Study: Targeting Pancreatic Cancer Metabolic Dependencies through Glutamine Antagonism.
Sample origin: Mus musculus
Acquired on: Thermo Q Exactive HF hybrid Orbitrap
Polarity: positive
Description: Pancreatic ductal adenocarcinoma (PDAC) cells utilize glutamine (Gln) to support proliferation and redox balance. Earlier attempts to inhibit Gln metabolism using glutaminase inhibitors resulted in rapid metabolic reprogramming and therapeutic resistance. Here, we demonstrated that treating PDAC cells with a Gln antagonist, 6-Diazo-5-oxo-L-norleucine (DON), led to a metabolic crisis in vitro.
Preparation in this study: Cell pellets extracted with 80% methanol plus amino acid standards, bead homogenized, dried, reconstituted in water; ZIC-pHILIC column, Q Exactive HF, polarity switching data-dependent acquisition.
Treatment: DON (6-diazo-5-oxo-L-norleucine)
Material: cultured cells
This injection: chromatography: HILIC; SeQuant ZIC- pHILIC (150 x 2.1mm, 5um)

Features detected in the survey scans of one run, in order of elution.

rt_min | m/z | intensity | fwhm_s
7.37 | 210.0794 | 3.2e4 | 11
7.39 | 91.1074 | 1.6e5 | 15
7.39 | 98.9845 | 7.1e4 | 109
7.39 | 136.0757 | 6.5e4 | 20
7.39 | 212.2076 | 6.3e4 | 15
7.39 | 730.5357 | 5.8e4 | 49
7.39 | 387.1519 | 3.9e4 | 11
7.39 | 221.0914 | 3.8e4 | 18
7.39 | 141.1232 | 3.7e4 | 16
7.39 | 422.1826 | 3.7e4 | 33
7.39 | 649.6296 | 3.5e4 | 24
7.39 | 140.1251 | 3.4e4 | 17
7.41 | 212.1508 | 2.3e5 | 11
7.41 | 132.1292 | 1.1e5 | 17
7.41 | 78.0188 | 1.1e5 | 6
7.41 | 77.9956 | 1.1e5 | 6
7.41 | 78.0072 | 8.7e4 | 6
7.41 | 147.9835 | 6.3e4 | 48
7.41 | 396.1675 | 3.5e4 | 13
7.43 | 792.6092 | 3.8e4 | 20
7.43 | 239.1020 | 3.5e4 | 26
7.45 | 748.6143 | 2.2e5 | 45
7.45 | 121.8873 | 1.5e5 | 8
7.45 | 121.8645 | 1.3e5 | 14
7.45 | 77.9959 | 1.1e5 | 13
7.45 | 78.0073 | 9.2e4 | 13
7.45 | 178.1073 | 7.0e4 | 15
7.47 | 210.0958 | 3.9e4 | 9
7.47 | 126.0774 | 3.9e4 | 13
7.47 | 190.0501 | 3.3e4 | 30
7.50 | 121.8634 | 1.3e5 | 12
7.50 | 78.0188 | 1.1e5 | 9
7.50 | 88.0761 | 8.9e4 | 11
7.52 | 121.8854 | 1.5e5 | 5
7.52 | 121.9071 | 8.4e4 | 8
7.52 | 487.5474 | 8.1e4 | 33
7.52 | 129.1046 | 6.2e4 | 12
7.52 | 129.0659 | 5.1e4 | 15
7.52 | 313.0511 | 5.1e4 | 12
7.52 | 212.0623 | 3.9e4 | 13
7.52 | 515.4113 | 3.4e4 | 21
7.52 | 121.9190 | 3.3e4 | 26
7.54 | 77.9961 | 1.1e5 | 8
7.54 | 228.1956 | 1.0e5 | 40
7.54 | 211.4246 | 6.9e4 | 21
7.54 | 212.7682 | 6.2e4 | 35
7.54 | 78.0300 | 5.9e4 | 8
7.54 | 219.0972 | 4.8e4 | 16
7.54 | 214.2522 | 4.1e4 | 88
7.56 | 359.1022 | 1.7e5 | 20
7.56 | 121.8866 | 1.7e5 | 9
7.56 | 121.9090 | 1.4e5 | 8
7.56 | 231.1336 | 1.1e5 | 118
7.56 | 78.0079 | 9.1e4 | 16
7.56 | 211.3651 | 7.3e4 | 59
7.56 | 212.8283 | 6.5e4 | 19
7.56 | 204.0556 | 6.3e4 | 16
7.56 | 77.9845 | 5.1e4 | 9
7.56 | 200.0482 | 5.0e4 | 18
7.56 | 212.0339 | 3.7e4 | 31
7.56 | 109.1014 | 3.7e4 | 26
7.56 | 206.0245 | 3.5e4 | 27
7.56 | 85.0289 | 3.5e4 | 17
7.56 | 217.1065 | 3.3e4 | 49
7.59 | 212.1512 | 2.5e5 | 11
7.59 | 119.0352 | 1.6e5 | 7
7.59 | 77.9963 | 1.3e5 | 13
7.59 | 78.0192 | 1.0e5 | 9
7.59 | 332.0955 | 7.1e4 | 26
7.59 | 78.0306 | 6.0e4 | 5
7.59 | 143.0814 | 4.5e4 | 11
7.59 | 578.2724 | 4.2e4 | 75
7.59 | 121.8814 | 3.6e4 | 31
7.59 | 210.0874 | 3.4e4 | 53
7.59 | 279.1580 | 3.3e4 | 9
7.59 | 424.1849 | 3.3e4 | 18
7.61 | 159.0275 | 2.0e5 | 21
7.61 | 137.0151 | 1.6e5 | 9
7.61 | 190.1073 | 7.6e4 | 111
7.61 | 212.2059 | 7.1e4 | 48
7.61 | 373.0606 | 5.0e4 | 20
7.61 | 244.1900 | 4.7e4 | 13
7.61 | 786.6540 | 4.0e4 | 24
7.61 | 372.1499 | 3.6e4 | 21
7.63 | 137.0735 | 2.1e5 | 5
7.63 | 121.8686 | 1.3e5 | 11
7.63 | 137.1034 | 1.1e5 | 11
7.63 | 78.0107 | 9.6e4 | 7
7.63 | 136.0637 | 9.5e4 | 9
7.63 | 121.8434 | 6.4e4 | 18
7.63 | 219.0977 | 4.5e4 | 8
7.63 | 214.1797 | 3.7e4 | 126
7.65 | 212.0396 | 2.5e5 | 36
7.65 | 139.0500 | 2.1e5 | 19
7.65 | 748.6123 | 2.0e5 | 38
7.65 | 121.9107 | 1.9e5 | 15
7.65 | 78.0198 | 1.5e5 | 8
7.65 | 121.8886 | 1.5e5 | 8
7.65 | 137.0621 | 8.0e4 | 22
7.65 | 77.9863 | 7.1e4 | 8
7.65 | 209.0921 | 5.7e4 | 7
7.65 | 746.4208 | 4.5e4 | 20
7.65 | 310.2580 | 4.1e4 | 46
7.65 | 227.1388 | 4.0e4 | 17
7.65 | 487.3816 | 4.0e4 | 18
7.65 | 77.9851 | 3.9e4 | 21
7.67 | 119.0353 | 1.9e5 | 15
7.67 | 78.0202 | 1.8e5 | 7
7.67 | 77.9976 | 1.8e5 | 16
7.67 | 575.1223 | 1.5e5 | 22
7.67 | 136.9874 | 1.4e5 | 13
7.67 | 480.1740 | 1.3e5 | 22
7.67 | 78.0316 | 8.5e4 | 17
7.67 | 94.0403 | 8.2e4 | 20
7.67 | 137.0287 | 8.2e4 | 22
7.67 | 137.4261 | 7.9e4 | 19
7.67 | 211.9829 | 7.3e4 | 28
7.67 | 121.9334 | 6.3e4 | 9
7.67 | 162.0759 | 5.1e4 | 12
7.67 | 561.1544 | 4.9e4 | 20
7.67 | 372.0353 | 4.2e4 | 22
7.67 | 212.1632 | 3.9e4 | 26
7.67 | 130.0765 | 3.7e4 | 15
7.67 | 301.4941 | 3.4e4 | 13
7.70 | 77.9988 | 1.3e5 | 9
7.70 | 78.0097 | 1.2e5 | 11
7.70 | 88.0761 | 1.0e5 | 16
7.70 | 78.0323 | 8.6e4 | 7
7.70 | 139.0521 | 7.3e4 | 17
7.70 | 816.6435 | 6.7e4 | 29
7.72 | 136.0638 | 1.8e5 | 12
7.72 | 78.0211 | 1.5e5 | 12
7.72 | 136.6664 | 1.1e5 | 19
7.72 | 745.4172 | 9.5e4 | 23
7.72 | 136.6974 | 8.6e4 | 18
7.72 | 137.3953 | 7.7e4 | 20
7.72 | 121.8910 | 6.8e4 | 9
7.72 | 760.6184 | 6.6e4 | 39
7.72 | 77.9860 | 6.4e4 | 17
7.72 | 198.1235 | 5.3e4 | 39
7.72 | 376.0462 | 4.5e4 | 18
7.72 | 243.2061 | 4.1e4 | 20
7.72 | 160.0968 | 4.0e4 | 59
7.74 | 194.0843 | 2.2e5 | 267
7.74 | 171.0763 | 1.7e5 | 16
7.74 | 77.9975 | 1.6e5 | 6
7.74 | 487.5639 | 1.2e5 | 11
7.74 | 270.0841 | 1.1e5 | 20
7.74 | 78.0088 | 1.1e5 | 17
7.74 | 178.0722 | 6.4e4 | 16
7.74 | 77.9752 | 3.8e4 | 7
7.74 | 373.7141 | 3.8e4 | 13
7.74 | 141.0657 | 3.4e4 | 28
7.76 | 121.8892 | 2.3e5 | 13
7.76 | 78.0204 | 1.9e5 | 11
7.76 | 136.9879 | 1.2e5 | 7
7.76 | 400.1813 | 1.0e5 | 17
7.76 | 309.0410 | 7.8e4 | 25
7.76 | 79.0423 | 6.1e4 | 15
7.76 | 136.6678 | 5.6e4 | 9
7.76 | 487.3880 | 4.1e4 | 11
7.76 | 407.1986 | 4.0e4 | 17
7.79 | 69.0706 | 2.4e5 | 18
7.79 | 121.8665 | 1.8e5 | 15
7.79 | 80.0501 | 9.9e4 | 20
7.79 | 113.0711 | 5.7e4 | 83
7.79 | 212.8276 | 5.7e4 | 12
7.79 | 121.8990 | 5.2e4 | 21
7.79 | 487.7386 | 4.4e4 | 15
7.79 | 803.6691 | 4.0e4 | 63
7.79 | 227.1748 | 3.6e4 | 116
7.79 | 121.9224 | 3.4e4 | 31
7.79 | 121.8217 | 3.4e4 | 47
7.81 | 78.0308 | 6.7e4 | 16
7.81 | 121.9338 | 6.3e4 | 26
7.81 | 83.0609 | 6.1e4 | 14
7.81 | 235.0918 | 4.8e4 | 8
7.81 | 211.3676 | 3.9e4 | 12
7.81 | 252.1435 | 3.5e4 | 19
7.83 | 78.0078 | 1.4e5 | 10
7.83 | 77.9961 | 1.3e5 | 11
7.83 | 137.0180 | 1.3e5 | 7
7.83 | 74.0873 | 1.3e5 | 13
7.83 | 487.5557 | 9.7e4 | 14
7.83 | 87.0939 | 7.2e4 | 18
7.83 | 121.8442 | 6.6e4 | 16
7.85 | 137.0164 | 2.5e5 | 9
7.85 | 121.9116 | 1.9e5 | 15
7.85 | 132.1302 | 6.2e4 | 14
7.85 | 373.2123 | 5.9e4 | 24
7.85 | 319.0534 | 4.3e4 | 12
7.85 | 228.1225 | 4.0e4 | 36
7.85 | 132.1565 | 3.3e4 | 13
7.87 | 503.1594 | 7.6e4 | 34
7.87 | 103.0505 | 7.4e4 | 13
7.87 | 127.0727 | 5.1e4 | 14
7.87 | 109.0764 | 4.1e4 | 12
7.87 | 244.1903 | 3.6e4 | 33
7.87 | 143.0815 | 3.4e4 | 49
7.89 | 121.8643 | 1.5e5 | 7
